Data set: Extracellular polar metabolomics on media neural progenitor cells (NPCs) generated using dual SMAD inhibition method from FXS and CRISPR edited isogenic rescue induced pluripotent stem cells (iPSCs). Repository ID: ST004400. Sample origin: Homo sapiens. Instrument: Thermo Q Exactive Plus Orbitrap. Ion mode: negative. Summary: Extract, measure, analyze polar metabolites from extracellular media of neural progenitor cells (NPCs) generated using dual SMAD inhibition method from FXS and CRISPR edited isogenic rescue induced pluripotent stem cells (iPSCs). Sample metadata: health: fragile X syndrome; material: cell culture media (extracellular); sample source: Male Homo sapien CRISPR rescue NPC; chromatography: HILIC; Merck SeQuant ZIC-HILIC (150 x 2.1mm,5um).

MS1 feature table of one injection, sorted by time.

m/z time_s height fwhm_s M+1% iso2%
172.051 107 7.7e4 23 - -
149.054 107 7.7e4 10 - -
122.054 107 7.4e4 23 - -
149.082 107 7.3e4 16 - -
215.068 107 7.1e4 10 - -
73.016 107 6.7e4 37 - -
207.088 107 6.6e4 10 - -
139.014 107 6.6e4 24 - -
124.059 107 6.5e4 9 - -
76.003 109 4.0e5 12 - -
97.003 109 1.6e5 16 - -
137.046 109 1.2e5 12 - -
76.987 109 9.1e4 10 - -
217.073 109 8.8e4 36 - -
309.174 109 8.6e4 7 15 -
126.030 109 8.4e4 45 - -
168.041 109 8.3e4 10 - -
125.071 109 7.8e4 16 - -
164.065 109 6.9e4 7 - -
112.003 109 6.8e4 7 - -
473.283 109 3.9e5 12 29 6
633.199 109 3.3e5 7 33 9
316.095 110 2.9e5 10 42 -
279.164 110 7.9e4 8 - -
413.171 110 6.7e4 10 35 -
485.182 111 6.1e4 13 33 -
239.060 112 5.8e5 13 - -
223.028 112 4.6e5 12 - -
313.079 112 2.4e5 11 23 19
613.230 112 1.3e5 12 37 -
149.009 112 1.2e5 10 - -
166.040 112 8.3e4 9 - -
213.113 112 7.8e4 16 - -
281.249 112 8.2e5 10 19 -
297.047 112 1.4e5 12 - -
279.233 112 1.2e5 11 - -
253.217 113 2.1e5 12 20 -
306.111 113 1.7e5 10 29 -
240.059 113 8.4e4 12 - -
224.027 113 7.6e4 10 - -
241.056 113 6.5e4 9 - -
139.039 113 6.3e4 10 - -
529.463 114 8.8e4 14 38 -
312.291 114 7.6e4 17 23 -
209.085 115 1.2e5 9 - -
140.071 115 6.7e4 12 - -
299.259 115 6.6e4 13 21 -
235.065 115 1.1e5 9 11 -
252.073 116 1.4e5 9 - -
248.582 116 8.1e4 13 - -
118.903 116 8.0e4 24 - -
271.228 116 6.7e4 16 - -
268.068 116 6.5e4 9 - -
227.201 116 3.9e5 16 17 -
353.049 116 7.3e4 13 19 -
495.182 116 6.2e4 6 - -
210.931 118 1.5e5 20 - -
79.029 118 1.2e5 24 - -
115.029 118 1.1e5 6 - -
189.041 118 1.0e5 16 - -
158.054 118 9.3e4 6 - -
177.055 118 7.9e4 13 - -
296.127 118 7.5e4 14 23 -
122.054 118 7.5e4 10 - -
103.002 118 7.1e4 22 - -
249.153 118 6.9e4 10 - -
148.039 118 6.7e4 11 - -
90.970 118 6.7e4 23 - -
174.041 118 6.5e4 6 - -
112.003 118 6.1e4 10 - -
321.074 118 1.4e5 8 - -
169.833 119 1.4e5 19 - -
180.077 119 9.9e4 105 - -
265.108 119 8.7e4 9 - -
288.909 119 7.9e4 19 - -
201.089 119 7.8e4 10 - -
143.070 119 7.2e4 27 - -
118.008 119 6.9e4 11 - -
123.066 119 6.7e4 10 - -
146.046 119 6.5e4 17 - -
76.003 120 3.5e5 10 - -
167.836 120 1.3e5 16 - -
137.046 120 1.2e5 12 - -
114.935 120 9.2e4 33 - -
117.045 120 8.7e4 7 - -
171.077 120 8.6e4 17 - -
286.912 121 1.9e5 19 - -
269.140 121 1.6e5 10 - -
367.065 122 2.2e5 12 22 -
211.133 122 6.8e4 9 - -
171.138 123 3.3e5 16 - -
283.134 123 9.0e4 13 18 -
465.308 124 1.7e5 10 25 -
181.053 125 8.0e5 10 9 -
208.934 125 3.8e5 23 - -
115.029 125 1.1e5 10 - -
132.867 125 1.0e5 24 - -
158.054 125 9.7e4 10 - -
215.093 125 9.4e4 46 - -
153.091 125 9.1e4 10 - -
135.038 125 8.1e4 24 - -
417.156 125 7.5e4 12 25 -
150.055 125 7.0e4 7 - -
185.154 125 6.9e4 26 - -
253.145 125 6.2e4 14 - -
249.032 125 1.6e5 10 12 -
220.101 126 1.1e5 13 - -
169.086 128 1.4e5 20 - -
199.133 128 9.1e4 17 - -
140.071 128 6.9e4 16 - -
236.079 128 6.3e4 13 - -
221.081 128 7.9e4 12 - -
201.113 131 2.0e5 10 - -
141.091 131 8.8e4 19 - -
168.049 131 6.8e4 13 - -
125.096 131 6.2e4 7 - -
105.959 132 2.8e5 10 - -
155.070 132 6.7e4 6 - -
277.018 132 1.3e5 11 14 -
329.234 132 1.0e5 12 34 -
225.080 132 6.1e4 7 - -
227.108 133 5.0e5 10 16 -
351.033 133 1.5e5 9 22 -
163.075 133 1.2e5 13 - -
99.044 133 1.2e5 29 - -
100.003 133 7.6e4 10 - -
139.039 133 7.3e4 22 - -
213.022 133 6.8e4 9 - -
397.163 134 7.0e4 10 21 -
155.035 135 1.7e5 10 - -
151.061 135 1.6e5 13 - -
212.057 135 1.5e5 14 - -
172.070 135 1.3e5 17 - -
170.046 135 1.2e5 10 - -
227.068 135 1.0e5 4 - -
218.068 135 9.8e4 14 - -
185.118 135 9.3e4 16 - -
121.059 135 9.3e4 14 - -
149.071 135 8.2e4 27 - -
189.041 135 8.1e4 6 - -
154.061 135 6.9e4 9 - -
280.095 135 6.5e4 4 - -
139.974 135 6.3e4 10 - -
204.949 136 8.6e4 6 - -
155.946 136 7.1e4 7 - -
242.176 137 7.6e5 7 13 -
162.041 138 7.7e4 7 - -
325.213 138 6.4e4 7 - -
229.108 138 6.7e4 9 - -
199.050 139 8.2e5 9 19 -
194.905 139 4.2e5 14 - -
170.027 139 1.0e5 6 - -
270.102 139 6.3e4 6 - -
415.140 139 1.5e5 7 36 -
207.012 141 6.0e5 7 - -
185.027 141 2.7e5 7 - -
111.044 141 1.0e5 14 - -
159.102 141 8.3e4 14 - -
194.939 141 7.9e4 10 - -
179.034 141 7.5e4 13 - -
127.075 141 7.5e4 9 - -
117.927 141 7.3e4 10 - -
241.108 141 6.3e4 9 - -
514.285 141 8.9e4 10 27 -
94.003 142 2.3e5 12 - -
215.093 142 1.5e5 9 - -
140.045 142 1.5e5 12 - -
137.046 142 1.1e5 9 - -
115.050 142 1.1e5 17 - -
149.054 142 1.0e5 6 - -
228.160 142 9.5e4 4 - -
121.003 142 8.6e4 24 - -
92.032 142 8.5e4 7 - -
137.071 142 8.2e4 12 - -
338.592 142 7.9e4 4 - -
150.055 142 7.8e4 7 - -
292.892 142 7.2e4 12 - -
447.130 142 6.8e4 7 - -
221.067 142 6.5e4 4 - -
231.123 142 7.7e5 6 8 -
379.140 143 2.7e5 5 20 -
145.086 143 1.9e5 9 - -
215.959 143 1.3e5 7 - -
179.081 143 1.1e5 7 - -
243.124 143 8.9e4 6 - -
199.097 143 8.9e4 20 - -
168.040 143 7.3e4 7 - -
149.993 143 6.6e4 9 - -
157.086 145 2.7e5 10 - -
359.171 145 8.9e4 6 - -
245.139 145 6.2e4 9 - -
244.120 145 6.1e4 4 - -
451.329 145 6.1e4 7 - -
118.897 146 7.4e5 10 - -
133.051 146 7.0e5 6 - -
146.024 146 1.5e5 13 - -
83.049 146 7.7e4 7 - -
369.213 146 6.7e4 4 - -
261.134 148 1.3e5 7 - -
338.245 148 7.6e4 6 - -
